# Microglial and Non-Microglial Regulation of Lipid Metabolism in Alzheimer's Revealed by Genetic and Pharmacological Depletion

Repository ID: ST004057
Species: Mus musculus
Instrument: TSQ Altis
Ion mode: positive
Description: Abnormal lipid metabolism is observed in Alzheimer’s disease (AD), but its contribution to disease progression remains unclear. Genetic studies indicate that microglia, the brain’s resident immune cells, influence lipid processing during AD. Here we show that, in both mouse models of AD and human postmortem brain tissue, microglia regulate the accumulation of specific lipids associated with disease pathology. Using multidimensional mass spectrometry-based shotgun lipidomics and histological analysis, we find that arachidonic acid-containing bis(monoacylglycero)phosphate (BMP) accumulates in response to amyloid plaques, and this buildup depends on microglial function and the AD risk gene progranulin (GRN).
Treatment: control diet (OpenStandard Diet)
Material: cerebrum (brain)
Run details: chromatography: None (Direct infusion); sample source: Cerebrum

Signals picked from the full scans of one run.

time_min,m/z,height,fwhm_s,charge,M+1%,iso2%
0.15,977.3,2.0e5,9,-,-,-
0.15,552.0,1.6e5,9,-,-,-
0.17,500.3,1.8e5,25,-,-,-
0.18,606.8,2.1e5,5,-,-,-
0.20,948.6,2.0e5,15,-,-,-
0.20,620.6,1.7e5,9,-,-,-
0.23,541.0,2.0e5,7,-,-,-
0.23,619.7,2.0e5,8,-,-,-
0.23,883.2,1.9e5,11,-,-,-
0.25,639.8,1.9e5,8,-,-,-
0.25,924.1,1.6e5,34,-,-,-
0.25,542.0,1.5e5,6,-,-,-
0.27,932.2,2.0e5,13,-,-,-
0.27,937.9,1.9e5,15,-,-,-
0.27,946.1,1.9e5,11,-,-,-
0.27,953.4,1.9e5,13,-,-,-
0.27,828.2,1.7e5,7,-,-,-
0.27,538.7,1.3e5,15,-,-,-
0.28,945.3,1.9e5,5,-,-,-
0.28,994.6,1.9e5,14,-,-,-
0.28,698.1,1.5e5,6,-,-,-
0.28,540.4,1.4e5,12,-,-,-
0.32,874.1,1.9e5,26,-,-,-
0.35,963.8,1.9e5,40,-,-,-
0.35,922.1,1.9e5,7,-,-,-
0.37,891.0,2.1e5,13,-,-,-
0.37,893.1,1.8e5,8,-,-,-
0.38,950.8,2.0e5,43,-,-,-
0.38,979.1,1.8e5,14,-,-,-
0.40,983.6,2.0e5,13,-,-,-
0.40,964.1,1.9e5,7,1,93,-
0.40,667.9,1.9e5,12,-,-,-
0.40,908.1,1.9e5,17,-,-,-
0.40,655.9,1.8e5,16,-,-,-
0.40,954.2,1.7e5,11,-,-,-
0.42,989.4,1.9e5,12,-,-,-
0.42,877.1,1.9e5,11,-,-,-
0.42,592.5,1.4e5,8,-,-,-
0.42,608.7,1.3e5,13,-,-,-
0.42,650.0,1.0e5,8,-,-,-
0.43,881.3,2.0e5,11,-,-,-
0.43,676.2,1.8e5,5,-,-,-
0.45,983.1,1.6e5,8,-,-,-
0.47,610.2,1.3e5,15,-,-,-
0.48,618.7,2.0e5,7,-,-,-
0.48,950.0,1.8e5,19,-,-,-
0.50,525.7,1.9e5,18,-,-,-
0.50,980.2,1.9e5,9,-,-,-
0.52,510.8,2.0e5,9,-,-,-
0.52,993.2,1.9e5,8,-,-,-
0.53,951.5,2.0e5,20,-,-,-
0.55,636.9,1.9e5,10,-,-,-
0.55,524.5,1.3e5,9,-,-,-
0.55,540.8,1.2e5,8,-,-,-
0.57,651.0,1.7e5,9,-,-,-
0.57,607.9,1.5e5,5,-,-,-
0.58,702.3,1.8e5,15,-,-,-
0.58,873.1,1.8e5,10,-,-,-
0.58,648.1,1.3e5,8,-,-,-
0.60,665.9,1.8e5,8,-,-,-
0.60,591.0,1.7e5,7,-,-,-
0.62,569.1,2.0e5,7,-,-,-
0.62,974.4,1.9e5,5,-,-,-
0.62,965.9,1.9e5,7,-,-,-
0.63,626.8,1.7e5,20,-,-,-
0.65,986.2,2.0e5,23,-,-,-
0.65,933.5,2.0e5,18,-,-,-
0.65,703.2,1.8e5,9,-,-,-
0.65,566.6,1.5e5,7,-,-,-
0.65,551.9,1.5e5,6,-,-,-
0.67,553.8,1.5e5,13,-,-,-
0.68,994.5,1.9e5,15,-,-,-
0.68,895.1,1.7e5,16,-,-,-
0.68,554.9,1.7e5,7,-,-,-
0.70,572.7,2.0e5,7,-,-,-
0.70,936.6,2.0e5,9,-,-,-
0.70,988.5,1.9e5,8,-,-,-
0.72,901.4,1.9e5,9,-,-,-
0.72,964.9,1.6e5,19,-,-,-
0.72,514.4,1.3e5,26,-,-,-
0.73,638.5,2.1e5,32,-,-,-
0.73,935.4,2.0e5,10,-,-,-
0.73,879.0,1.9e5,14,-,-,-
0.73,558.5,1.7e5,17,-,-,-
0.75,619.7,1.8e5,13,-,-,-
0.75,536.9,1.5e5,7,-,-,-
0.77,937.0,1.9e5,13,-,-,-
0.77,880.3,1.8e5,23,-,-,-
0.78,721.2,2.0e5,6,-,-,-
0.78,623.0,1.8e5,18,-,-,-
0.78,987.5,1.8e5,23,-,-,-
0.78,728.2,1.8e5,7,-,-,-
0.78,935.0,1.4e5,10,-,-,-
0.80,863.3,2.0e5,12,-,-,-
0.80,610.1,1.9e5,12,-,-,-
0.80,657.1,1.8e5,6,-,-,-
0.80,666.9,1.7e5,10,-,-,-
0.80,552.6,1.3e5,10,-,-,-
0.80,540.4,1.0e5,7,-,-,-
0.82,621.6,1.9e5,6,-,-,-
